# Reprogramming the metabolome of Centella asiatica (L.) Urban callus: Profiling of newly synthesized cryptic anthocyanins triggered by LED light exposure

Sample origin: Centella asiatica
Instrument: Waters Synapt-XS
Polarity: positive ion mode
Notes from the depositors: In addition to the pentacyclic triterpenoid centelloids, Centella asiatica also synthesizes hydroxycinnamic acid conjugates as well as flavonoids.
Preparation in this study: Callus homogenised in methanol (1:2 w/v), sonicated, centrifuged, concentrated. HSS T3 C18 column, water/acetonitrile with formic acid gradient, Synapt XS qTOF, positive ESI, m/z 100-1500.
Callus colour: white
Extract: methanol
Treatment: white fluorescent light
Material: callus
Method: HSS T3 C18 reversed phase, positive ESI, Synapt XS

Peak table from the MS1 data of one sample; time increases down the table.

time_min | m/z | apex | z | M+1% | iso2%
13.42 | 354.316 | 4.3e2 | - | - | -
13.42 | 166.111 | 2.3e2 | - | - | -
13.44 | 599.315 | 3.4e2 | 1 | 36 | -
13.44 | 280.118 | 3.0e2 | - | - | -
13.44 | 187.139 | 2.4e2 | - | - | -
13.44 | 359.268 | 3.3e2 | - | - | -
13.46 | 676.372 | 3.3e2 | - | - | -
13.46 | 428.295 | 2.4e2 | - | - | -
13.49 | 359.266 | 3.7e2 | - | - | -
13.49 | 165.127 | 2.9e2 | - | - | -
13.52 | 351.242 | 2.4e2 | - | - | -
13.55 | 166.110 | 2.5e2 | - | - | -
13.55 | 248.188 | 3.2e2 | - | - | -
13.56 | 288.280 | 2.9e2 | - | - | -
13.57 | 244.246 | 2.5e2 | - | - | -
13.58 | 337.260 | 2.8e2 | - | - | -
13.58 | 165.128 | 3.3e2 | - | - | -
13.58 | 359.264 | 2.9e2 | - | - | -
13.59 | 199.196 | 2.8e2 | - | - | -
13.60 | 337.262 | 2.5e2 | - | - | -
13.61 | 214.270 | 4.1e2 | - | - | -
13.61 | 354.312 | 5.0e2 | - | - | -
13.61 | 279.180 | 2.6e2 | - | - | -
13.62 | 359.263 | 2.9e2 | - | - | -
13.62 | 280.116 | 2.7e2 | - | - | -
13.63 | 297.262 | 3.0e2 | - | - | -
13.63 | 332.302 | 2.5e2 | - | - | -
13.63 | 359.269 | 3.5e2 | - | - | -
13.63 | 224.149 | 2.8e2 | - | - | -
13.65 | 339.205 | 2.6e2 | - | - | -
13.65 | 280.117 | 3.4e2 | - | - | -
13.68 | 250.197 | 4.8e2 | - | - | -
13.71 | 337.257 | 2.9e2 | - | - | -
13.71 | 243.303 | 2.5e2 | - | - | -
13.72 | 224.146 | 3.6e2 | - | - | -
13.72 | 280.121 | 2.6e2 | - | - | -
13.74 | 166.112 | 2.6e2 | - | - | -
13.74 | 229.159 | 3.2e2 | - | - | -
13.74 | 297.267 | 3.1e2 | - | - | -
13.76 | 198.201 | 4.2e2 | - | - | -
13.77 | 297.264 | 2.7e2 | - | - | -
13.79 | 248.191 | 4.1e2 | - | - | -
13.79 | 165.127 | 3.2e2 | - | - | -
13.79 | 342.127 | 4.0e2 | - | - | -
13.80 | 255.180 | 3.5e2 | - | - | -
13.81 | 337.266 | 3.2e2 | - | - | -
13.81 | 230.160 | 2.4e2 | - | - | -
13.82 | 280.116 | 3.7e2 | - | - | -
13.84 | 354.317 | 3.5e2 | - | - | -
13.84 | 354.312 | 5.1e2 | - | - | -
13.85 | 166.110 | 3.6e2 | - | - | -
13.87 | 337.259 | 2.6e2 | - | - | -
13.87 | 248.188 | 3.5e2 | - | - | -
13.89 | 359.269 | 3.8e2 | - | - | -
13.92 | 199.192 | 3.6e2 | - | - | -
13.92 | 319.255 | 2.6e2 | - | - | -
13.93 | 248.193 | 2.4e2 | - | - | -
13.94 | 199.195 | 2.8e2 | - | - | -
13.95 | 166.109 | 2.6e2 | - | - | -
13.95 | 319.247 | 2.6e2 | - | - | -
13.97 | 280.115 | 3.2e2 | - | - | -
13.97 | 280.285 | 5.5e2 | - | - | -
13.97 | 297.266 | 3.2e2 | - | - | -
13.97 | 174.142 | 2.8e2 | - | - | -
13.98 | 194.134 | 2.5e2 | - | - | -
13.99 | 455.388 | 5.1e2 | 1 | 48 | 14
13.99 | 187.142 | 3.8e2 | - | - | -
13.99 | 703.469 | 3.2e2 | - | - | -
13.99 | 743.448 | 4.3e2 | - | - | -
13.99 | 496.418 | 3.8e2 | - | - | -
13.99 | 165.126 | 3.7e2 | - | - | -
13.99 | 514.424 | 2.4e2 | - | - | -
13.99 | 685.460 | 2.3e2 | 1 | 48 | -
14.00 | 437.376 | 8.3e2 | 1 | 39 | -
14.00 | 743.464 | 5.2e2 | - | - | -
14.00 | 230.161 | 2.6e2 | - | - | -
14.00 | 225.148 | 2.4e2 | - | - | -
14.00 | 280.119 | 2.6e2 | - | - | -
14.01 | 318.325 | 5.8e2 | - | - | -
14.01 | 297.263 | 2.8e2 | - | - | -
14.02 | 248.188 | 3.5e2 | - | - | -
14.02 | 229.157 | 2.7e2 | - | - | -
14.03 | 407.288 | 2.6e2 | - | - | -
14.04 | 583.300 | 8.0e2 | 1 | 37 | -
14.04 | 224.147 | 3.1e2 | - | - | -
14.04 | 584.310 | 2.6e2 | - | - | -
14.05 | 337.260 | 3.0e2 | 1 | 33 | -
14.06 | 242.305 | 2.8e2 | - | - | -
14.07 | 229.162 | 2.4e2 | - | - | -
14.08 | 194.132 | 2.4e2 | - | - | -
14.09 | 477.394 | 3.4e2 | - | - | -
14.10 | 354.308 | 5.0e2 | 1 | 24 | -
14.10 | 248.190 | 3.9e2 | - | - | -
14.10 | 319.249 | 3.2e2 | - | - | -
14.11 | 381.253 | 3.5e2 | - | - | -
14.11 | 248.185 | 3.0e2 | - | - | -
14.12 | 359.269 | 4.4e2 | - | - | -
14.13 | 229.159 | 3.0e2 | - | - | -
14.13 | 199.198 | 2.7e2 | - | - | -
14.13 | 319.246 | 3.3e2 | - | - | -
14.13 | 392.324 | 2.4e2 | - | - | -
14.14 | 280.112 | 2.9e2 | - | - | -
14.15 | 174.142 | 3.1e2 | - | - | -
14.16 | 319.251 | 2.9e2 | - | - | -
14.16 | 229.154 | 2.8e2 | - | - | -
14.16 | 170.108 | 2.3e2 | - | - | -
14.16 | 297.265 | 3.6e2 | - | - | -
14.16 | 367.275 | 2.6e2 | - | - | -
14.17 | 248.189 | 3.7e2 | - | - | -
14.17 | 224.150 | 2.6e2 | - | - | -
14.19 | 354.312 | 4.5e2 | - | - | -
14.19 | 224.145 | 2.8e2 | - | - | -
14.19 | 206.206 | 2.6e2 | - | - | -
14.19 | 351.239 | 2.9e2 | - | - | -
14.19 | 158.165 | 2.6e2 | - | - | -
14.20 | 242.303 | 3.8e2 | - | - | -
14.20 | 187.141 | 3.0e2 | - | - | -
14.20 | 280.119 | 2.9e2 | - | - | -
14.21 | 187.144 | 3.7e2 | - | - | -
14.21 | 319.251 | 3.0e2 | - | - | -
14.21 | 194.131 | 2.3e2 | - | - | -
14.22 | 337.260 | 3.1e2 | - | - | -
14.22 | 242.300 | 4.1e2 | - | - | -
14.23 | 337.265 | 2.4e2 | - | - | -
14.24 | 225.151 | 2.3e2 | - | - | -
14.24 | 256.320 | 3.2e2 | - | - | -
14.25 | 342.129 | 2.4e2 | - | - | -
14.26 | 230.159 | 2.3e2 | - | - | -
14.27 | 224.146 | 3.2e2 | - | - | -
14.28 | 319.249 | 2.7e2 | - | - | -
14.29 | 297.265 | 3.0e2 | - | - | -
14.30 | 449.298 | 2.3e2 | - | - | -
14.31 | 174.143 | 3.0e2 | - | - | -
14.32 | 166.112 | 3.1e2 | - | - | -
14.32 | 194.134 | 2.8e2 | - | - | -
14.32 | 329.030 | 2.4e2 | - | - | -
14.33 | 297.260 | 2.5e2 | - | - | -
14.33 | 199.197 | 2.4e2 | - | - | -
14.33 | 351.235 | 2.7e2 | - | - | -
14.35 | 354.314 | 4.9e2 | - | - | -
14.35 | 229.158 | 3.2e2 | - | - | -
14.36 | 166.109 | 3.0e2 | - | - | -
14.36 | 224.147 | 3.2e2 | - | - | -
14.36 | 423.270 | 2.8e2 | - | - | -
14.36 | 319.249 | 2.7e2 | - | - | -
14.37 | 171.163 | 4.6e2 | - | - | -
14.38 | 280.119 | 3.2e2 | - | - | -
14.38 | 335.241 | 2.4e2 | - | - | -
14.40 | 337.299 | 5.1e2 | - | - | -
14.41 | 359.270 | 4.2e2 | - | - | -
14.41 | 187.141 | 4.1e2 | - | - | -
14.42 | 449.299 | 3.8e2 | 1 | 39 | -
14.42 | 224.144 | 3.6e2 | - | - | -
14.43 | 471.287 | 4.4e2 | - | - | -
14.43 | 225.154 | 2.5e2 | - | - | -
14.43 | 199.194 | 2.3e2 | - | - | -
14.43 | 166.112 | 3.2e2 | - | - | -
14.43 | 230.159 | 3.0e2 | - | - | -
14.45 | 359.273 | 3.4e2 | - | - | -
14.46 | 457.437 | 5.0e2 | 1 | 38 | -
14.47 | 337.260 | 3.2e2 | - | - | -
14.47 | 449.303 | 4.9e2 | - | - | -
14.48 | 471.285 | 5.7e2 | 1 | 21 | -
14.49 | 337.299 | 6.0e2 | - | - | -
14.49 | 337.265 | 3.1e2 | - | - | -
14.49 | 297.265 | 2.4e2 | - | - | -
14.49 | 174.141 | 3.2e2 | - | - | -
14.50 | 359.267 | 5.1e2 | - | - | -
14.50 | 268.287 | 3.8e2 | - | - | -
14.50 | 338.299 | 2.6e2 | - | - | -
14.50 | 393.334 | 2.5e2 | - | - | -
14.50 | 283.285 | 2.3e2 | - | - | -
14.51 | 229.158 | 2.6e2 | - | - | -
14.52 | 280.118 | 3.2e2 | - | - | -
14.52 | 471.280 | 3.5e2 | - | - | -
14.53 | 351.238 | 2.4e2 | - | - | -
14.55 | 423.232 | 8.2e2 | 1 | 30 | -
14.55 | 248.189 | 5.0e2 | - | - | -
14.55 | 354.313 | 5.6e2 | - | - | -
14.55 | 229.160 | 3.4e2 | - | - | -
14.55 | 187.141 | 3.3e2 | - | - | -
14.55 | 694.462 | 2.8e2 | 1 | 47 | -
14.56 | 230.156 | 2.3e2 | - | - | -
14.56 | 353.296 | 5.8e2 | - | - | -
14.56 | 700.420 | 4.0e2 | - | - | -
14.56 | 694.453 | 3.0e2 | - | - | -
14.58 | 319.248 | 2.8e2 | - | - | -
14.58 | 449.311 | 2.4e2 | - | - | -
14.59 | 224.148 | 3.5e2 | - | - | -
14.59 | 187.141 | 3.3e2 | - | - | -
14.59 | 174.140 | 3.1e2 | - | - | -
14.59 | 207.143 | 2.4e2 | - | - | -
14.59 | 449.296 | 3.4e2 | - | - | -
14.59 | 170.109 | 2.4e2 | - | - | -
14.60 | 337.263 | 2.9e2 | - | - | -
14.61 | 230.157 | 2.4e2 | - | - | -
14.61 | 224.145 | 3.8e2 | - | - | -
14.62 | 283.284 | 2.7e2 | - | - | -
14.63 | 354.312 | 5.7e2 | 1 | 30 | -
14.63 | 194.133 | 2.7e2 | - | - | -
14.63 | 242.303 | 3.0e2 | - | - | -
14.64 | 280.117 | 2.7e2 | - | - | -
14.64 | 174.143 | 2.6e2 | - | - | -
14.65 | 207.142 | 2.8e2 | - | - | -
14.66 | 335.247 | 3.4e2 | - | - | -
14.66 | 337.300 | 3.0e2 | - | - | -
14.67 | 174.139 | 2.3e2 | - | - | -
14.68 | 297.263 | 2.7e2 | - | - | -
14.68 | 206.156 | 2.3e2 | - | - | -
14.68 | 353.296 | 3.5e2 | - | - | -
14.68 | 224.148 | 2.8e2 | - | - | -
14.69 | 699.412 | 5.7e2 | 1 | 37 | 17
14.70 | 284.352 | 3.5e2 | - | - | -
14.70 | 335.241 | 2.7e2 | - | - | -
14.71 | 518.366 | 6.0e2 | 1 | 32 | -
14.72 | 166.111 | 3.8e2 | - | - | -
14.72 | 267.292 | 2.7e2 | - | - | -
14.72 | 230.160 | 2.6e2 | - | - | -
14.73 | 337.262 | 3.6e2 | - | - | -
14.73 | 242.303 | 3.0e2 | - | - | -
14.73 | 288.277 | 4.7e2 | - | - | -
14.74 | 229.162 | 3.3e2 | - | - | -
14.74 | 337.301 | 2.3e2 | - | - | -
14.75 | 280.112 | 2.4e2 | - | - | -
14.76 | 267.287 | 2.9e2 | - | - | -
14.76 | 170.110 | 2.7e2 | - | - | -
14.77 | 337.255 | 2.5e2 | - | - | -
14.77 | 337.288 | 2.3e2 | - | - | -
14.78 | 248.187 | 4.5e2 | - | - | -
14.79 | 319.249 | 3.0e2 | - | - | -
14.80 | 249.200 | 4.1e2 | - | - | -
14.80 | 227.219 | 3.8e2 | - | - | -
14.80 | 342.129 | 3.4e2 | - | - | -
14.81 | 166.108 | 2.6e2 | - | - | -
14.81 | 199.197 | 2.6e2 | - | - | -
14.82 | 335.284 | 3.0e2 | - | - | -
14.82 | 230.159 | 2.9e2 | - | - | -
14.82 | 297.266 | 2.3e2 | - | - | -
14.82 | 354.312 | 6.0e2 | - | - | -
14.82 | 171.163 | 4.7e2 | - | - | -
14.82 | 342.137 | 2.3e2 | - | - | -
14.83 | 518.365 | 5.2e2 | 1 | 46 | -
14.83 | 447.285 | 3.7e2 | - | - | -
14.83 | 358.393 | 3.7e2 | 1 | 25 | -
14.83 | 705.427 | 2.4e2 | - | - | -
14.84 | 656.451 | 2.7e2 | 1 | 45 | -
14.84 | 744.517 | 2.5e2 | 1 | 50 | -
14.84 | 700.479 | 2.4e2 | - | - | -
14.85 | 469.272 | 2.6e2 | - | - | -
14.85 | 788.538 | 2.6e2 | - | - | -
14.85 | 229.159 | 3.6e2 | - | - | -
14.85 | 267.291 | 3.0e2 | - | - | -
14.85 | 248.189 | 5.1e2 | - | - | -
14.85 | 199.192 | 2.5e2 | - | - | -
14.88 | 335.282 | 2.7e2 | - | - | -
14.88 | 337.131 | 2.4e2 | - | - | -
14.89 | 332.307 | 6.6e2 | 1 | 18 | -
14.89 | 224.144 | 2.7e2 | - | - | -
14.90 | 283.286 | 3.3e2 | - | - | -
14.91 | 242.304 | 2.5e2 | - | - | -
14.91 | 499.367 | 3.8e2 | 1 | 41 | -
14.91 | 225.152 | 2.4e2 | - | - | -
14.92 | 696.473 | 7.2e2 | 1 | 45 | 12
14.92 | 337.299 | 6.4e2 | - | - | -
14.92 | 263.260 | 4.4e2 | - | - | -
14.92 | 697.456 | 2.6e2 | - | - | -
14.92 | 301.095 | 2.5e2 | - | - | -
14.93 | 263.255 | 2.8e2 | - | - | -
14.93 | 360.269 | 2.3e2 | - | - | -
14.93 | 399.321 | 6.3e2 | - | - | -
14.93 | 230.159 | 3.3e2 | - | - | -
14.94 | 199.197 | 2.4e2 | - | - | -
14.94 | 226.235 | 2.8e2 | - | - | -
14.94 | 575.548 | 2.6e2 | - | - | -
14.95 | 224.148 | 2.5e2 | - | - | -
14.95 | 207.141 | 2.4e2 | - | - | -
14.97 | 530.409 | 6.3e2 | 1 | 31 | -
14.97 | 337.261 | 4.1e2 | - | - | -
14.97 | 478.334 | 6.2e2 | 1 | 29 | -
14.97 | 430.423 | 4.8e2 | 1 | 34 | -
14.97 | 206.158 | 2.3e2 | - | - | -
14.98 | 478.328 | 5.3e2 | 1 | 35 | -
14.98 | 508.422 | 4.5e2 | - | - | -
14.98 | 174.142 | 3.8e2 | - | - | -
14.98 | 281.269 | 3.5e2 | - | - | -
14.99 | 242.302 | 2.7e2 | - | - | -
15.00 | 297.269 | 2.8e2 | - | - | -
15.00 | 575.540 | 3.1e2 | - | - | -
15.00 | 283.287 | 3.0e2 | - | - | -
15.00 | 206.153 | 2.5e2 | - | - | -
15.01 | 229.158 | 2.8e2 | - | - | -
15.01 | 166.112 | 4.1e2 | - | - | -
15.02 | 174.142 | 3.1e2 | - | - | -
15.02 | 575.560 | 2.9e2 | - | - | -
15.02 | 242.304 | 2.4e2 | - | - | -
15.03 | 319.252 | 2.8e2 | - | - | -
15.03 | 319.246 | 3.4e2 | - | - | -
15.03 | 281.270 | 2.6e2 | - | - | -
15.04 | 355.313 | 5.9e2 | - | - | -
15.04 | 225.155 | 3.4e2 | - | - | -
15.05 | 702.442 | 5.8e2 | 1 | 32 | -
15.05 | 702.413 | 5.8e2 | 1 | 34 | -
15.05 | 696.470 | 5.6e2 | 1 | 43 | -
15.05 | 337.260 | 3.0e2 | - | - | -
15.05 | 575.544 | 3.2e2 | - | - | -
15.06 | 283.286 | 2.6e2 | - | - | -
15.06 | 224.149 | 2.6e2 | - | - | -
15.07 | 158.109 | 2.5e2 | - | - | -
15.07 | 297.261 | 2.4e2 | - | - | -
15.08 | 206.157 | 2.5e2 | - | - | -
15.08 | 353.296 | 2.4e2 | - | - | -
15.09 | 267.289 | 4.4e2 | - | - | -
15.09 | 537.345 | 7.9e2 | 1 | 34 | 10
15.09 | 575.552 | 3.0e2 | - | - | -
15.09 | 471.282 | 2.6e2 | - | - | -
15.09 | 478.329 | 7.2e2 | 1 | 27 | -
15.09 | 297.264 | 3.0e2 | - | - | -
15.10 | 478.335 | 5.7e2 | - | - | -
15.10 | 319.253 | 3.1e2 | - | - | -
15.10 | 542.366 | 5.0e2 | - | - | -
15.10 | 281.271 | 3.0e2 | - | - | -
15.11 | 194.132 | 2.3e2 | - | - | -
15.11 | 229.158 | 3.2e2 | - | - | -
15.11 | 449.305 | 2.3e2 | - | - | -
15.12 | 170.111 | 3.0e2 | - | - | -
15.12 | 319.243 | 2.3e2 | - | - | -
15.13 | 224.145 | 2.9e2 | - | - | -
15.13 | 709.543 | 2.7e2 | - | - | -
15.14 | 242.304 | 2.8e2 | - | - | -
15.14 | 301.097 | 2.5e2 | - | - | -
15.15 | 355.314 | 3.0e2 | - | - | -
15.16 | 280.119 | 4.0e2 | - | - | -
15.16 | 342.128 | 3.4e2 | - | - | -
15.16 | 360.277 | 2.6e2 | - | - | -
15.16 | 355.322 | 2.3e2 | - | - | -
15.17 | 319.249 | 3.0e2 | - | - | -
15.17 | 242.305 | 2.8e2 | - | - | -
15.18 | 158.167 | 2.4e2 | - | - | -
15.19 | 207.140 | 2.6e2 | - | - | -
15.19 | 301.100 | 2.4e2 | - | - | -
15.19 | 471.285 | 2.3e2 | - | - | -
15.19 | 399.386 | 4.4e2 | - | - | -
15.19 | 399.398 | 3.6e2 | - | - | -
15.19 | 709.515 | 2.4e2 | - | - | -
15.20 | 537.342 | 3.6e2 | 1 | 47 | -
15.20 | 449.299 | 3.0e2 | - | - | -
15.20 | 365.133 | 2.5e2 | - | - | -
15.21 | 174.142 | 3.8e2 | - | - | -
15.21 | 281.270 | 3.5e2 | - | - | -
15.21 | 166.114 | 4.0e2 | - | - | -
15.21 | 267.287 | 3.1e2 | - | - | -
15.21 | 225.151 | 2.7e2 | - | - | -
15.22 | 219.211 | 2.7e2 | - | - | -
15.22 | 283.287 | 2.6e2 | - | - | -
15.23 | 241.196 | 3.9e2 | - | - | -
15.23 | 575.548 | 3.9e2 | - | - | -
15.24 | 399.264 | 3.9e2 | - | - | -
15.24 | 542.367 | 6.0e2 | - | - | -
15.24 | 342.131 | 3.2e2 | - | - | -
15.24 | 259.182 | 2.3e2 | - | - | -
15.25 | 297.265 | 3.3e2 | - | - | -
15.25 | 440.291 | 2.5e2 | - | - | -
15.25 | 327.104 | 5.0e2 | - | - | -
15.26 | 267.291 | 2.4e2 | - | - | -
15.27 | 248.189 | 7.0e2 | - | - | -
15.27 | 281.267 | 2.9e2 | - | - | -
15.27 | 199.196 | 2.4e2 | - | - | -
15.27 | 283.282 | 2.3e2 | - | - | -
15.28 | 217.121 | 2.3e2 | - | - | -
15.28 | 577.562 | 2.3e2 | - | - | -
15.29 | 575.540 | 3.8e2 | - | - | -
15.30 | 599.547 | 2.4e2 | - | - | -
15.32 | 165.127 | 7.4e2 | - | - | -
15.32 | 224.148 | 3.0e2 | - | - | -
15.32 | 230.156 | 2.4e2 | - | - | -
15.33 | 575.551 | 4.3e2 | - | - | -
15.33 | 297.268 | 3.0e2 | - | - | -
15.33 | 355.319 | 2.4e2 | - | - | -
15.34 | 319.249 | 5.7e2 | 1 | 20 | -
15.34 | 360.270 | 3.0e2 | - | - | -
15.34 | 267.288 | 2.4e2 | - | - | -
15.34 | 166.111 | 4.6e2 | - | - | -
15.34 | 283.282 | 2.4e2 | - | - | -
15.35 | 267.196 | 3.7e2 | - | - | -
15.35 | 229.156 | 3.7e2 | - | - | -
15.35 | 355.312 | 2.4e2 | - | - | -
15.35 | 470.348 | 5.7e2 | 1 | 32 | -
15.35 | 382.291 | 2.9e2 | - | - | -
15.36 | 426.317 | 6.0e2 | 1 | 32 | -
15.36 | 514.375 | 3.9e2 | 1 | 30 | -
15.36 | 448.363 | 2.6e2 | - | - | -
15.36 | 404.335 | 3.0e2 | - | - | -
15.36 | 448.356 | 2.6e2 | 1 | 41 | -
15.36 | 199.194 | 2.6e2 | - | - | -
15.37 | 709.529 | 2.9e2 | - | - | -
15.37 | 404.325 | 2.8e2 | - | - | -
15.37 | 267.288 | 2.6e2 | - | - | -
15.38 | 230.160 | 3.3e2 | - | - | -
15.38 | 313.261 | 2.8e2 | - | - | -
15.40 | 158.167 | 2.4e2 | - | - | -
